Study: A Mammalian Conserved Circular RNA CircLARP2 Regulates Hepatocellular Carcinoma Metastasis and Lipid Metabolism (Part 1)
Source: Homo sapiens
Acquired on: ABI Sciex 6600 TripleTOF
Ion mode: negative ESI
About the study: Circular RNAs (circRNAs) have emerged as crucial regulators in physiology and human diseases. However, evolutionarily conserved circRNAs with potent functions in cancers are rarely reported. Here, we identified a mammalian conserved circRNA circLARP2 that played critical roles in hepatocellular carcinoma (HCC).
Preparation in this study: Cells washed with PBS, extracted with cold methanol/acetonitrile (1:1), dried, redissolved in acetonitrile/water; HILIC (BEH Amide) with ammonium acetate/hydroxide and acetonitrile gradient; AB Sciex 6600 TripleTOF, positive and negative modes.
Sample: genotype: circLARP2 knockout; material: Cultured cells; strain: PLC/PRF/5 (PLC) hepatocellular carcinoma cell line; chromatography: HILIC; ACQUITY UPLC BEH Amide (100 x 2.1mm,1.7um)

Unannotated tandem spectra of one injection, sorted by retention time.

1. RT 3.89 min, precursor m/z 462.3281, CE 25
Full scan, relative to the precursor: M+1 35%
99.0491 = 2; 110.1395 = 3; 174.9559 = 9; 175.1220 = 3; 190.9285 = 3;
237.9180 = 3; 242.9441 = 4; 301.9052 = 3; 462.3278 = 100

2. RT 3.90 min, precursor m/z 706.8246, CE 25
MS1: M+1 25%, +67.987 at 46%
112.9851 = 32; 174.9565 = 22; 209.1377 = 15; 214.0655 = 28; 214.0872 = 30;
286.9684 = 16; 304.9149 = 100; 434.8756 = 90

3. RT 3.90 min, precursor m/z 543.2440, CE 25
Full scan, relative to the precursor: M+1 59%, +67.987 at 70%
136.8593 = 17; 174.9555 = 51; 179.0745 = 21; 186.0632 = 18; 270.8880 = 23;
276.1300 = 20; 286.2805 = 19; 338.8790 = 53; 377.2372 = 20; 406.8677 = 30;
451.2549 = 93; 497.2382 = 100; 543.2447 = 24

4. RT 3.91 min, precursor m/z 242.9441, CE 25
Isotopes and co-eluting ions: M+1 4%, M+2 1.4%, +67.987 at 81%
146.9607 = 26; 148.9561 = 1; 174.9559 = 100

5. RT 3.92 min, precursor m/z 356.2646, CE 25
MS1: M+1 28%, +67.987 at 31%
112.9855 = 25; 158.9779 = 22; 174.9559 = 100; 214.2521 = 37; 225.8082 = 14;
248.9045 = 19; 288.9377 = 43; 325.7532 = 17

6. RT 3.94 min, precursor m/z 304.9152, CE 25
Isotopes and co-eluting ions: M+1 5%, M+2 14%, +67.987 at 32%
146.9608 = 17; 174.9559 = 100; 248.9254 = 1; 276.9205 = 1; 304.9151 = 4

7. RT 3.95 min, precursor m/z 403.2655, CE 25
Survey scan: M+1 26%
92.0442 = 2; 110.9424 = 2; 112.9848 = 3; 154.9323 = 6; 174.9568 = 3;
198.9217 = 4; 229.1118 = 2; 317.6701 = 2; 393.9548 = 2; 403.2658 = 100

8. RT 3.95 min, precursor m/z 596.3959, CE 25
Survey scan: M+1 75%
224.0701 = 11; 293.9241 = 11; 311.2970 = 100; 524.6481 = 13; 536.3734 = 72

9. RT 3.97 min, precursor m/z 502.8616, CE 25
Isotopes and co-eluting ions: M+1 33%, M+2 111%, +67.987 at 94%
174.9557 = 56; 200.9898 = 9; 277.3312 = 8; 304.9153 = 100; 310.3419 = 8;
434.8719 = 10; 484.1902 = 8; 492.5888 = 11

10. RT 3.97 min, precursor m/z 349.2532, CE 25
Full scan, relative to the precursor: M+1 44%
146.9622 = 32; 189.0563 = 37; 212.9327 = 97; 216.0303 = 47; 218.9825 = 56;
248.9259 = 41; 280.9215 = 39; 290.9360 = 69; 302.9359 = 100; 320.9479 = 55

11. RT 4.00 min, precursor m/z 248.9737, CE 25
112.9849 = 100; 136.9095 = 2; 136.9317 = 2; 154.9737 = 1; 180.9119 = 14;
180.9233 = 9; 180.9729 = 2; 198.9240 = 2; 214.1651 = 2; 248.9741 = 87

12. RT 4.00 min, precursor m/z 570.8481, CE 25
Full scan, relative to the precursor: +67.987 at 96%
174.9562 = 31; 215.8541 = 14; 304.9154 = 100; 344.8396 = 8; 383.7937 = 9;
434.8731 = 41
